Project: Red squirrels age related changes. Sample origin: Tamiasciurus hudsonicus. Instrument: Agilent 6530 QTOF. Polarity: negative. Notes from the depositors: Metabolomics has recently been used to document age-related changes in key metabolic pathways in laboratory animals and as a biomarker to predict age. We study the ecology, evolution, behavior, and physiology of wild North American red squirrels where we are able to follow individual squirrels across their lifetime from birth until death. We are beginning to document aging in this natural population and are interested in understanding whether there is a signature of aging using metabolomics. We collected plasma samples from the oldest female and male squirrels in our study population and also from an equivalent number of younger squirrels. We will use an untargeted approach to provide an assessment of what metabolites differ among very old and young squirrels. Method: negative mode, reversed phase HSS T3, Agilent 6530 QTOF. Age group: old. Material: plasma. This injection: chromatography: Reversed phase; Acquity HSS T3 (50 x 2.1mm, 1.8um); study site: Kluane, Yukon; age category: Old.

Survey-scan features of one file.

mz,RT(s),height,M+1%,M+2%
537.238,1236,4.0e3,36,-
905.535,1236,1.9e3,75,-
611.251,1236,1.6e3,-,-
317.211,1237,1.5e3,27,-
467.294,1237,3.5e3,24,13
389.218,1237,2.8e3,28,-
623.373,1237,1.7e3,51,-
457.273,1238,3.7e3,29,34
389.220,1238,3.1e3,25,-
134.864,1238,1.7e3,-,-
341.231,1239,1.5e3,-,-
341.236,1239,1.5e3,-,-
279.866,1240,1.7e3,-,-
492.273,1241,2.4e3,-,-
209.119,1241,2.2e3,-,-
315.195,1241,1.8e3,31,-
782.444,1242,2.1e3,-,-
554.309,1242,2.0e3,40,-
315.199,1242,1.7e3,31,-
403.212,1242,1.6e3,-,-
209.117,1242,3.0e3,-,-
437.290,1242,1.6e3,26,-
288.620,1243,5.7e3,-,-
780.431,1243,4.0e3,47,-
748.405,1243,2.7e3,40,-
279.867,1243,1.6e3,-,-
543.166,1244,1.6e3,50,-
215.869,1245,2.0e3,-,-
311.218,1245,2.0e3,-,-
377.267,1245,1.5e3,-,-
255.822,1245,2.0e3,-,-
205.840,1246,3.5e3,-,-
345.185,1246,2.9e3,29,48
377.197,1246,3.1e3,-,-
289.122,1246,1.9e3,-,-
251.165,1247,3.5e3,16,-
207.175,1247,2.1e3,-,-
269.839,1247,1.7e3,-,-
572.308,1248,3.9e3,-,-
315.197,1249,2.3e3,-,-
570.297,1249,4.3e3,29,-
648.320,1249,2.6e3,40,-
444.332,1249,2.3e3,-,-
257.212,1250,1.9e3,-,-
253.181,1250,2.9e3,-,-
271.834,1250,1.5e3,-,-
349.237,1251,5.2e3,26,-
201.889,1251,1.7e3,-,-
494.287,1251,1.6e3,-,-
604.325,1252,3.2e3,59,-
269.211,1252,2.7e3,24,-
389.219,1253,9.5e3,21,6
351.230,1253,2.7e3,-,-
390.221,1253,2.2e3,26,-
233.861,1253,2.0e3,-,-
383.241,1253,2.0e3,-,-
429.210,1253,1.5e3,-,-
492.275,1253,1.5e3,-,-
429.215,1254,1.5e3,-,-
102.955,1254,2.3e3,-,-
134.864,1254,1.6e3,-,-
493.282,1255,3.4e3,-,-
293.210,1256,2.3e3,-,-
293.213,1257,2.5e3,-,-
582.341,1258,5.7e3,33,-
454.257,1258,2.3e3,27,-
513.284,1258,2.2e3,40,-
483.262,1258,1.7e3,40,-
481.274,1258,3.0e3,28,-
329.232,1259,6.5e3,24,-
351.218,1259,1.5e3,-,-
301.157,1260,2.0e3,25,-
241.181,1260,4.7e3,-,-
357.263,1260,1.7e3,-,-
134.893,1261,3.5e3,-,-
134.864,1261,1.6e3,-,-
453.285,1261,4.4e3,32,-
465.322,1262,3.8e3,30,-
381.224,1262,1.7e3,-,-
443.255,1262,1.5e3,41,-
413.253,1264,3.2e3,22,-
537.378,1264,2.5e3,-,-
403.225,1264,2.2e3,-,-
523.325,1264,1.7e3,-,-
780.429,1264,1.6e3,47,38
361.223,1265,7.1e3,24,6
602.310,1265,3.2e3,35,-
570.298,1265,1.9e3,38,73
710.386,1265,1.5e3,-,-
648.326,1265,1.5e3,-,-
377.263,1266,2.1e3,36,-
376.226,1266,5.4e3,-,-
473.276,1266,2.2e3,32,-
455.257,1267,3.6e3,36,-
465.287,1268,5.6e3,32,-
415.267,1268,1.9e3,-,-
242.945,1268,1.9e3,-,-
335.223,1268,2.1e3,-,-
405.236,1268,1.7e3,29,-
604.326,1269,4.4e3,32,-
435.214,1270,1.5e3,-,-
381.229,1270,1.5e3,-,-
467.227,1270,3.1e3,34,-
295.228,1271,4.5e3,-,-
333.136,1271,2.1e3,22,-
349.218,1271,1.6e3,-,-
435.125,1271,4.4e3,33,-
602.311,1272,3.3e3,-,-
421.259,1272,2.1e3,-,-
317.213,1273,5.1e3,30,-
185.155,1273,1.5e3,-,-
375.214,1273,2.2e3,-,-
331.192,1273,1.5e3,-,-
269.212,1274,6.4e3,-,-
554.311,1274,2.3e3,32,-
595.383,1274,3.3e3,42,-
477.317,1274,2.7e3,41,-
591.353,1274,2.4e3,43,-
305.182,1275,2.9e3,-,-
333.138,1275,2.5e3,-,-
413.252,1276,2.4e3,-,-
593.369,1276,6.9e3,41,-
584.354,1277,4.0e3,33,-
351.230,1277,5.4e3,19,33
383.241,1277,3.5e3,30,-
373.210,1277,1.9e3,-,-
335.219,1277,1.8e3,-,-
307.189,1278,3.4e3,-,-
136.892,1278,1.8e3,-,-
229.180,1278,3.4e3,-,-
333.203,1278,1.8e3,-,-
387.310,1279,2.4e3,31,-
333.136,1280,4.4e3,15,-
609.362,1280,1.5e3,-,-
509.276,1281,4.1e3,31,-
485.260,1282,8.2e3,29,-
405.244,1282,1.5e3,-,-
606.342,1283,2.9e3,50,-
293.212,1283,4.3e3,27,-
221.947,1283,1.7e3,-,-
512.301,1284,6.7e3,32,7
173.926,1284,2.6e3,-,-
129.936,1284,2.1e3,-,-
536.300,1284,2.0e3,38,-
580.318,1284,1.7e3,36,-
650.335,1285,1.7e3,-,-
572.313,1286,3.7e3,32,34
594.362,1286,2.7e3,46,-
269.211,1287,6.0e3,17,-
593.369,1287,5.5e3,-,-
604.325,1287,2.2e3,48,-
247.084,1287,1.6e3,-,-
297.236,1287,2.2e3,-,-
636.355,1287,1.6e3,-,-
625.358,1288,4.0e3,39,-
311.222,1288,3.9e3,-,-
339.218,1288,3.0e3,-,-
281.212,1288,2.3e3,-,-
449.325,1288,3.0e3,-,-
319.227,1289,2.0e3,27,-
325.236,1289,3.7e3,21,-
415.269,1291,2.6e3,-,-
134.864,1291,1.5e3,-,-
511.291,1291,3.6e3,-,-
637.359,1291,2.7e3,33,-
608.353,1291,1.9e3,-,-
283.228,1292,7.0e3,18,-
451.306,1292,1.7e3,-,-
319.221,1292,1.5e3,-,-
335.222,1292,1.5e3,-,-
553.324,1292,5.6e3,30,-
469.362,1292,4.4e3,-,-
543.294,1292,4.2e3,29,33
299.223,1292,3.7e3,19,-
775.393,1292,3.4e3,-,-
512.299,1292,3.0e3,-,-
387.239,1292,2.4e3,23,-
898.513,1293,2.5e3,-,-
394.257,1293,2.1e3,-,-
776.409,1293,2.0e3,-,-
410.193,1293,1.8e3,53,-
315.197,1293,7.9e3,24,-
908.547,1293,7.1e3,42,17
405.243,1293,2.5e3,-,-
376.702,1294,8.5e3,-,-
269.212,1294,4.8e3,18,-
764.436,1294,1.8e3,58,-
461.286,1294,1.7e3,42,-
896.504,1295,3.2e3,53,-
243.196,1295,4.0e3,19,-
467.293,1295,3.7e3,31,-
395.161,1295,1.7e3,-,-
329.189,1296,8.6e3,22,-
361.201,1296,7.8e3,20,-
477.319,1296,5.1e3,33,-
351.175,1296,2.7e3,-,-
431.204,1296,2.2e3,24,-
393.140,1296,2.0e3,-,-
974.523,1296,1.7e3,-,-
429.190,1296,1.7e3,-,-
